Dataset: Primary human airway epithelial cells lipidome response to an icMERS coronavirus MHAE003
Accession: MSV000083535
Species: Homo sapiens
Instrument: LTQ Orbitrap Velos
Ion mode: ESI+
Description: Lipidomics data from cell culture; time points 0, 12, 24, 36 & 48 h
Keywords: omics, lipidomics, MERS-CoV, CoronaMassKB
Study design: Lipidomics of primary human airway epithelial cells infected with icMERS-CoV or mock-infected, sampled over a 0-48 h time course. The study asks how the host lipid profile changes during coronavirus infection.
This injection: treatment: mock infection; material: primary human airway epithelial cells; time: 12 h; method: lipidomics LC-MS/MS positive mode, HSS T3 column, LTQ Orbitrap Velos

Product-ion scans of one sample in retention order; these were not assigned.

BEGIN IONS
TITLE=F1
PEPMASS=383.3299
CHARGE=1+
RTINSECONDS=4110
105.1396 15
107.0584 38
119.1566 19
137.1302 31
147.1185 31
157.1846 100
161.2072 50
177.1425 52
225.2368 33
229.2785 37
248.2933 23
295.3324 21
341.8636 38
366.4296 47
375.0204 15
END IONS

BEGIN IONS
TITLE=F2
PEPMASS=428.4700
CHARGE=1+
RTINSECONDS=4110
100.1124 1
101.1154 1
114.1275 1
142.1596 1
171.1934 1
284.3205 1
326.3679 1
338.3777 7
339.3813 30
340.3845 54
341.3942 7
342.4003 4
356.3866 2
357.3917 20
358.3949 42
383.4433 1
384.4474 2
428.4731 100
END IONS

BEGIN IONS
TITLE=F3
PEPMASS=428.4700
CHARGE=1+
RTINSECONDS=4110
98.0167 5
136.0812 9
198.0307 13
258.7829 8
285.2664 6
343.3835 4
359.4360 10
383.6710 25
384.6501 100
END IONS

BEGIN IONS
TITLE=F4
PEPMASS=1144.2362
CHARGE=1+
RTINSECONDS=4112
508.8349 8
513.5793 7
515.7616 7
529.7041 12
540.6175 11
541.6914 22
552.9926 51
555.7208 16
557.7073 65
566.9224 97
568.8158 10
569.5970 8
578.8741 36
581.4905 9
582.7175 11
583.8517 34
585.8454 9
592.8851 100
608.9224 8
612.1677 28
677.8431 8
695.5021 12
736.9763 9
761.0563 9
793.9694 9
802.1323 8
806.2800 10
821.0403 10
861.9971 8
876.7285 7
982.3553 7
1013.9069 9
1064.7645 7
1084.3508 11
1101.1949 10
1126.4034 42
END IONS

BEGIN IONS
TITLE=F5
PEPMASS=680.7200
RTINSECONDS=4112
410.6562 5
594.0269 11
594.9111 6
595.8920 13
596.8428 5
605.9083 6
624.9455 17
625.8945 6
627.9592 7
645.0925 7
646.0291 21
662.0044 37
662.9906 100
663.9293 61
END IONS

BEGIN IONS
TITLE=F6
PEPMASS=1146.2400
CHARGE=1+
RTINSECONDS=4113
489.5672 6
515.7238 3
529.5388 4
531.9810 3
532.8103 4
538.8027 6
541.5454 4
542.6119 3
543.5200 4
552.7870 56
554.1373 5
557.7629 10
558.6498 8
559.6990 14
561.6609 20
567.0551 6
567.8420 7
569.0557 4
580.0751 5
580.8514 13
585.6739 27
593.2204 4
594.0446 3
594.9126 100
595.8220 5
613.8156 11
622.8898 6
726.8506 4
998.2974 4
1074.2131 4
1086.4003 12
1089.3187 4
1097.2231 4
1114.2397 76
1128.3016 19
1129.1611 4
END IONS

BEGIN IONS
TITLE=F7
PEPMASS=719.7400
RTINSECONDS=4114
525.8384 7
548.7645 3
577.9552 6
578.7410 40
579.6852 2
585.9470 3
605.8228 2
606.8570 2
619.9978 2
643.9535 3
645.9459 4
647.8447 3
659.0255 3
659.8684 11
660.8888 6
661.9092 14
662.8711 95
663.8600 49
664.9735 3
665.9990 3
673.0156 3
674.0338 3
674.9602 4
683.9143 13
684.9600 3
685.9531 6
686.9603 4
687.9441 4
689.0354 4
690.0139 3
691.0736 4
692.0862 2
700.9338 47
701.9468 100
702.9171 20
703.8567 3
END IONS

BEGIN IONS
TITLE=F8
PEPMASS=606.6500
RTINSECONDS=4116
357.1522 20
546.6044 8
548.7817 21
556.7360 12
564.8104 10
576.9114 7
587.8203 19
588.8384 100
589.8311 26
END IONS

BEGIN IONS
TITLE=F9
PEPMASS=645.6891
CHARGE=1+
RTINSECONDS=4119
151.1635 3
165.1971 3
193.2394 2
435.5106 5
449.5524 2
459.6563 2
463.6615 3
477.7083 5
491.7179 3
501.7005 2
505.7237 4
515.7097 2
517.6901 2
518.6727 2
519.7905 5
533.7341 2
543.7736 2
547.7539 3
561.8691 7
569.9455 2
571.8427 3
575.7960 2
585.8873 3
586.8895 2
587.8355 10
588.8247 2
589.8691 5
599.8741 3
601.8405 2
603.8137 9
609.8133 8
613.8253 3
615.7939 2
626.7952 8
627.8848 100
628.9197 6
END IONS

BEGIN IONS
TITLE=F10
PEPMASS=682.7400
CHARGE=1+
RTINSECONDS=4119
95.0854 17
97.1012 23
106.9252 19
125.0963 34
132.9194 14
143.1061 33
203.1618 14
224.7934 14
240.1304 12
246.1862 16
398.8216 14
416.1537 15
451.0304 18
526.8841 14
551.5961 22
579.5366 13
603.7191 14
657.6235 15
682.7460 100
END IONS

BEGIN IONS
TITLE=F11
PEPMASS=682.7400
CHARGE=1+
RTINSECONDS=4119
383.4500 2
550.9387 2
551.8519 3
565.9393 1
610.9219 1
625.9477 1
626.7384 2
630.0763 1
633.8106 2
646.3696 1
647.0963 12
647.9283 20
664.9048 100
665.8815 11
END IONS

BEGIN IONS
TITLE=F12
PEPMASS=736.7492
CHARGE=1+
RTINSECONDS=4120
184.2318 4
438.6613 6
467.6712 4
471.2889 8
480.7765 10
481.6730 10
499.6883 5
513.7211 3
541.7528 3
575.0688 4
597.7844 8
606.9343 32
611.6980 7
614.1174 4
625.7161 5
631.9805 5
647.0526 4
661.8511 6
663.9218 5
666.9069 3
673.5132 4
674.7759 36
677.9613 8
679.9202 9
681.8208 66
682.8239 4
685.0863 5
691.9182 8
695.8982 4
701.9396 16
702.9857 23
704.0566 4
705.0620 3
707.9883 5
719.9093 100
721.0240 37
END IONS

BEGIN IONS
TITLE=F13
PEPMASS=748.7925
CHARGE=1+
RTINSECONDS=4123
184.1404 10
337.4121 2
465.0208 2
492.6956 3
494.7517 2
518.7368 2
519.6882 2
520.6327 3
548.6296 2
553.8185 6
554.8362 14
577.8395 2
605.7898 2
607.7153 17
614.9385 2
619.0233 2
646.9776 2
650.8105 2
670.6879 2
687.0242 3
688.8510 6
689.9489 5
690.9468 15
692.8313 3
702.8499 2
704.1338 7
705.0386 3
705.8068 9
706.8219 2
713.0649 12
713.9282 5
714.8485 3
719.1732 2
730.3585 14
730.9937 100
731.9957 43
END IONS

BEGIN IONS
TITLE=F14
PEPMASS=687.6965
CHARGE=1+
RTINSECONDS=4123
309.3436 3
319.3092 13
393.4610 4
407.4933 4
431.4055 4
449.6600 5
491.6599 6
501.6998 3
505.6579 6
519.6857 7
533.6978 5
543.7429 3
547.7349 5
553.7911 3
554.7988 9
555.8236 15
556.8068 4
561.7164 7
571.7713 8
575.7723 3
585.8132 8
589.8148 7
603.8433 7
611.8318 3
613.7945 4
617.8071 5
627.8470 16
629.8517 9
631.8250 6
641.9889 3
643.9068 3
645.9780 4
651.8634 12
668.9230 16
669.9113 100
670.9412 3
END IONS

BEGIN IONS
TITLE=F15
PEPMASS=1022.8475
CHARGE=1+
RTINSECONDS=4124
408.4604 10
409.4364 6
436.4717 43
437.5325 28
464.5086 40
465.5522 28
542.7870 4
559.7238 40
560.7010 52
570.7288 7
587.7240 72
588.7498 100
604.8829 4
615.8152 15
616.8093 28
630.7991 5
631.8906 4
658.8544 6
659.8646 5
684.8032 24
685.8826 26
686.8102 5
687.8673 7
712.7856 23
713.8348 30
740.8978 7
741.8396 18
756.8838 11
757.9708 21
768.9708 3
769.9133 4
783.8955 6
964.3086 4
966.3030 5
1005.1997 11
1006.2158 47
END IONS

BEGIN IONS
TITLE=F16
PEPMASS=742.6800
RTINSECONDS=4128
440.6782 3
441.6643 2
467.6576 14
470.4262 3
495.6930 24
496.6734 79
497.6768 100
498.7753 3
523.7218 12
524.7114 45
525.6924 58
526.4597 2
551.8221 2
552.7227 4
553.8208 10
574.9460 2
601.7979 8
644.7495 1
668.9297 2
681.8914 1
682.9762 3
683.8335 7
684.9424 6
685.9285 2
686.9606 3
699.0607 1
700.9751 1
707.0323 2
711.0183 1
712.0638 3
713.0958 4
714.9907 2
723.9595 43
724.9744 44
725.8086 3
726.4089 1
END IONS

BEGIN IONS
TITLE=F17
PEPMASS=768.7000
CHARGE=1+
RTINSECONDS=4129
521.6259 27
522.6548 86
523.6544 100
524.6475 6
525.7709 4
549.7108 9
550.6904 35
551.6906 54
552.6634 1
577.7941 1
578.7512 8
579.7518 10
627.8108 7
708.9211 1
709.7836 4
710.8834 1
711.7534 2
712.8840 1
725.8083 3
750.0410 4
750.9910 14
751.9232 26
753.1292 1
END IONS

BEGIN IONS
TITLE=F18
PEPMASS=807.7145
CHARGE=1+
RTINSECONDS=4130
95.0858 8
97.1019 3
105.0811 3
184.0733 95
185.0773 12
186.0772 5
257.7285 3
296.3314 12
297.3359 5
312.3232 5
426.6615 4
469.5269 3
481.2417 3
508.5426 9
518.5660 5
520.5889 4
522.5635 6
534.5972 53
535.5978 21
536.5720 7
537.5798 6
538.5854 4
550.5916 100
551.5956 51
554.5740 3
555.5677 4
673.5351 3
679.3047 3
685.6389 3
693.5806 6
695.5469 5
751.6065 6
769.3796 3
770.8459 4
788.8568 52
789.8619 26
END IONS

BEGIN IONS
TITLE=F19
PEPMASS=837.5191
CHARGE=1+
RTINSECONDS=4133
333.6535 2
340.2003 14
444.7819 3
445.6763 58
446.7701 2
463.0652 13
463.7018 100
480.7403 1
492.8835 1
499.8447 1
582.7156 1
585.2355 1
599.8367 1
609.8529 1
750.0289 1
750.9722 3
777.9971 11
778.9552 31
780.2963 9
781.0122 30
781.9071 24
792.1510 1
793.9617 1
794.9645 1
801.0060 1
802.0830 2
805.0331 1
808.2104 1
818.9694 11
820.0907 25
820.8239 16
822.0758 1
END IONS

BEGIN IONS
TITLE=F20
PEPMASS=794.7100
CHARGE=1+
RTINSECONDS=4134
495.5900 46
496.3411 2
497.6744 1
520.6846 2
521.6670 29
522.6581 95
523.6353 100
524.6295 3
525.7085 1
547.6825 9
548.6945 42
549.6565 51
550.6740 10
551.6818 14
562.9285 1
575.6954 6
576.7078 24
577.6875 43
578.6002 1
590.8342 1
593.8494 1
604.7579 4
605.6948 6
608.9170 3
636.8534 3
682.7439 1
735.8422 2
737.8732 5
738.8331 51
739.5369 1
751.8652 1
759.8037 2
775.9607 2
777.0321 10
777.9368 56
778.9915 1
END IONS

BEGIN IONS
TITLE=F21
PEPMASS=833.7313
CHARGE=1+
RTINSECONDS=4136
184.1766 16
281.1638 5
355.2167 6
356.1174 4
533.6971 5
534.7616 5
535.7382 7
549.8425 6
561.7322 6
564.0275 9
575.2363 5
577.8653 16
578.8130 7
581.5915 6
591.7568 6
648.8940 18
650.8246 5
692.1549 5
709.8882 5
721.9365 5
758.1930 6
760.0114 5
773.8378 18
774.7954 13
776.0425 12
777.8687 19
788.0530 12
798.3524 12
799.1104 5
800.3033 6
801.0732 5
803.3843 5
804.4849 5
815.2605 41
816.0289 100
817.1431 26
END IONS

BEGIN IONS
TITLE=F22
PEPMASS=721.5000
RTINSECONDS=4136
95.0853 2
97.1009 2
109.1008 3
123.1176 2
180.8050 2
182.0978 1
184.0732 100
185.0768 6
286.9834 2
292.8821 2
339.1913 2
420.1404 2
494.2582 2
498.4412 2
613.1331 2
702.7539 5
708.5270 2
END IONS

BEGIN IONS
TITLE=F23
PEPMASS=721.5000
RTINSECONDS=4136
184.1309 32
185.0393 5
217.2410 4
436.7073 4
449.7254 4
576.9115 3
579.8177 7
580.7762 9
595.6787 11
597.7195 4
609.7925 3
622.9805 3
623.9338 4
633.8395 4
660.1990 4
661.0634 6
662.0077 14
662.9203 22
663.8989 15
664.9680 4
665.8947 4
675.1038 6
675.9551 5
677.0734 5
678.1831 5
684.9031 13
685.9255 11
686.9689 10
689.0602 3
690.0305 5
691.0405 3
693.0602 4
694.0791 4
702.9713 100
703.9973 91
704.8818 15
END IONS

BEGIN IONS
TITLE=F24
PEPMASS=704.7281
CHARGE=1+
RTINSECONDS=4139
184.1138 10
185.1114 2
364.4309 4
365.4269 8
436.7545 2
562.8426 2
563.7915 6
574.9640 3
576.2216 2
585.6290 2
588.6722 2
590.8939 2
603.8287 3
604.8929 3
628.9106 3
629.9484 2
630.9654 2
644.9411 4
645.9355 3
646.8473 8
647.8225 4
648.8276 8
659.0405 4
659.8683 2
662.9569 4
668.3013 2
668.9929 11
669.9186 7
671.9746 2
673.0729 3
677.0903 2
678.0522 2
686.0685 18
686.9440 100
687.9380 67
689.0166 2
END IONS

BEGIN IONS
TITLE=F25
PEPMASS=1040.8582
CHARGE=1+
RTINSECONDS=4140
408.4872 1
436.4652 17
464.5076 99
465.4812 3
577.6995 100
578.3114 3
605.7770 24
633.8545 1
730.7831 3
758.8394 3
760.9639 2
778.8998 1
900.1207 1
981.2571 1
982.2130 1
983.2137 2
1022.3405 3
1023.2870 6
END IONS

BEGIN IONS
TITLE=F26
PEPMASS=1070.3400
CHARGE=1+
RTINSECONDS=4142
149.0444 70
150.0437 8
167.0551 28
184.0730 12
221.0836 92
222.0845 19
223.0804 15
225.0423 100
226.0412 21
227.0357 11
239.0945 57
240.0962 16
241.0906 8
252.7148 6
268.0061 7
281.0512 28
282.2687 6
295.1024 21
299.0620 48
300.0614 15
301.0592 11
355.0668 9
388.0331 6
463.7221 7
464.1566 6
604.5308 13
605.5429 23
606.5426 9
709.2908 6
887.5153 7
END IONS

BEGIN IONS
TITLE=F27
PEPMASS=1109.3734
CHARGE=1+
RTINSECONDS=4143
420.4705 5
429.3417 8
430.5108 8
448.5453 6
506.5934 12
521.7572 9
523.2059 12
546.6194 6
549.6907 8
553.8545 39
554.8233 56
555.8935 100
556.9537 16
563.8696 6
732.9849 5
758.0227 8
766.9618 5
770.9285 14
866.3629 5
875.0625 6
981.4178 8
989.9816 6
997.1829 13
1009.9346 6
1021.3881 5
1031.1569 9
1036.1450 7
1049.2186 7
1050.0281 11
1051.3445 17
1053.4833 12
1063.5717 5
1066.0454 5
1074.0322 9
1091.3628 77
1092.5565 22
END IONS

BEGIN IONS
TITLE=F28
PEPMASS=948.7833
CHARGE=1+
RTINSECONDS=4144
461.5527 9
463.5547 17
465.5657 13
491.5735 43
493.5889 72
503.5911 11
505.5992 8
507.5742 37
509.6024 28
600.7559 7
601.7378 100
603.7414 36
605.7966 8
617.8159 15
677.8708 10
679.8767 8
743.8555 14
744.8408 16
746.8936 8
760.9934 10
761.8718 60
763.9006 19
771.8510 16
772.8964 17
773.8915 10
785.9532 26
789.8453 40
790.9254 28
791.9376 13
792.8909 18
793.9762 10
802.9714 12
803.9521 26
888.9948 8
930.1759 9
931.2347 20
END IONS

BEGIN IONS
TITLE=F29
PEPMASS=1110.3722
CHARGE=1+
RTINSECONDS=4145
450.7021 22
500.0895 25
527.6627 16
550.7704 14
553.9299 23
575.0240 26
665.8959 28
681.8037 22
697.8011 20
700.3069 28
723.0242 30
747.4272 16
800.8893 43
801.9672 45
828.9111 47
830.0551 28
833.6581 18
859.9773 18
873.1207 17
913.2521 16
919.6245 19
935.1226 21
955.5831 17
981.0470 20
1013.2496 18
1024.0247 18
1025.2000 16
1027.2397 21
1051.6171 59
1062.7603 16
1070.7783 28
1074.9087 23
1075.7976 14
1090.2982 14
1093.4647 100
1094.4257 35
END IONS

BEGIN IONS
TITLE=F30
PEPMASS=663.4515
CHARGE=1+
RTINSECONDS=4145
551.5214 14
604.9830 1
607.5417 100
608.6395 2
634.8994 2
644.8528 11
645.8467 11
END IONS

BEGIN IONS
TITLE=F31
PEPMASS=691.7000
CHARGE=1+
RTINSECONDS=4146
142.1220 4
364.3998 3
424.7400 2
550.8671 23
577.8170 4
578.8187 6
607.8707 2
616.0506 3
618.8877 3
620.7250 2
629.9212 2
631.0016 2
632.0010 7
632.9522 3
633.8483 6
635.1296 5
635.8215 24
637.8196 2
644.8900 3
645.8953 3
647.0442 3
649.9601 2
654.9630 8
656.0054 16
659.0146 2
659.9744 5
661.1008 2
662.9817 3
664.0856 4
672.9424 44
673.9147 100
674.8764 15
676.0092 2
END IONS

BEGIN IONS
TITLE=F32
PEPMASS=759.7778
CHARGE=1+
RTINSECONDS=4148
95.0854 5
97.1011 5
106.8940 1
107.0853 2
109.1012 5
111.1167 3
121.1006 2
123.1166 6
124.9999 2
125.0594 2
125.1313 1
129.0919 1
133.0889 1
137.1324 2
151.1117 2
151.1467 2
153.0921 2
163.1476 2
167.1060 2
177.1639 1
184.0730 100
185.0767 9
193.8835 1
216.1390 1
255.8111 1
260.0679 1
299.0569 1
359.0284 2
390.8225 1
399.3596 1
424.8694 1
703.6504 4
713.7493 5
741.7508 7
756.6929 1
758.1984 1
END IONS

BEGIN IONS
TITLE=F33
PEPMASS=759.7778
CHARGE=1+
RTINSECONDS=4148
184.1496 21
281.2355 5
282.2046 3
341.2584 2
405.6764 2
463.7204 2
503.4199 7
504.4773 6
505.5423 5
507.6602 2
517.7242 4
531.6203 5
533.9406 2
549.8391 3
559.7634 2
618.8363 4
629.7233 2
642.9432 4
661.9183 2
667.8748 2
684.1200 2
686.0492 5
700.0498 7
701.0173 2
701.9669 4
703.1484 4
703.9395 22
706.0430 2
712.0135 4
714.0396 15
724.0026 8
728.1375 4
730.2037 3
741.2482 13
742.0193 100
743.0745 9
END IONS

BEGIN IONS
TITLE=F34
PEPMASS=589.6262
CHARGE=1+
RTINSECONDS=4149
123.1214 3
165.1573 6
169.1521 2
193.2180 9
235.2239 3
309.3830 4
323.3673 6
445.6876 4
463.6959 16
477.7121 11
487.6881 5
491.6518 8
501.7998 2
505.7700 16
515.6861 3
519.6942 8
529.8809 2
531.5850 3
532.5818 2
533.6927 6
553.8336 4
557.5427 2
570.7627 4
571.7882 100
572.8231 9
END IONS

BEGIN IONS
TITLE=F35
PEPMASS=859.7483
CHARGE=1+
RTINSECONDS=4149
184.1151 7
561.7212 4
575.8986 4
603.7100 6
605.4496 4
633.8425 4
648.9348 3
674.9415 15
719.0308 15
743.4924 5
756.1001 5
772.0361 6
772.8722 4
782.0801 5
784.0684 4
785.1123 3
786.1348 13
787.7174 5
798.1790 3
799.0809 6
800.0953 24
801.0240 7
802.0612 19
802.9858 11
803.9380 12
812.1106 5
814.1112 8
824.0673 9
824.9799 5
826.0143 4
827.3674 4
828.1869 7
832.2523 4
841.0977 48
842.0597 100
843.1959 17
END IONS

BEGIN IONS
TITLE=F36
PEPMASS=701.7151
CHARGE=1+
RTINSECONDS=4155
193.2410 2
211.2347 3
225.2783 4
239.2694 5
267.3176 5
319.3928 3
347.4127 2
351.4237 7
393.4574 7
407.4900 6
477.6661 7
505.7489 6
519.6647 5
533.6649 7
547.7700 6
561.7844 6
569.9222 3
575.7703 5
585.8180 3
589.8095 5
599.8934 3
603.8620 5
613.8099 5
617.7370 7
626.0128 3
627.8868 4
631.8517 5
641.7487 6
643.9433 9
645.9333 7
656.0155 6
665.9690 11
669.9828 3
682.9390 8
683.9343 100
684.8094 5
END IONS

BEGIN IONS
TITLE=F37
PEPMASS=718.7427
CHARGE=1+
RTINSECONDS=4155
184.1376 3
378.8504 1
524.8467 3
574.9755 1
575.8839 3
577.6707 32
578.4652 1
611.6766 1
644.9797 1
645.9725 2
647.2050 1
658.8395 2
659.9067 1
661.0116 5
661.9283 2
662.9065 9
673.0549 3
676.9178 1
682.7584 4
683.9430 11
684.9325 1
686.0198 3
687.0022 3
688.0249 1
700.0555 11
701.0073 38
701.9236 100
702.8102 2
END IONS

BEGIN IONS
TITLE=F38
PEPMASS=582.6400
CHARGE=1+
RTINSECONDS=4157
352.6685 3
353.6703 6
563.9861 100
565.0117 7
END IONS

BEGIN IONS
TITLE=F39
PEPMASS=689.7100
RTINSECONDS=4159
165.0573 1
394.6959 3
421.6859 2
422.6808 2
436.6917 2
450.6716 2
461.7094 2
477.7128 2
478.7913 3
520.8671 2
534.7293 2
547.8282 2
562.8525 1
563.8674 1
576.9366 4
577.7882 2
590.9716 2
605.8735 2
613.8551 5
615.8932 1
618.9866 2
621.9471 2
629.0328 2
629.8700 2
630.9240 2
631.9269 11
632.8422 2
633.8688 6
639.8411 2
647.9506 2
652.9744 2
653.9417 31
657.9697 4
670.9622 20
671.9408 100
672.9424 5
END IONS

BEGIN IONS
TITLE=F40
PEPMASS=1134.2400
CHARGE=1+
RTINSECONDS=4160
269.3001 1
296.3304 5
297.3348 5
324.3604 1
552.6072 53
553.6103 95
554.6136 47
563.6285 2
580.6385 45
581.6413 100
582.6443 51
END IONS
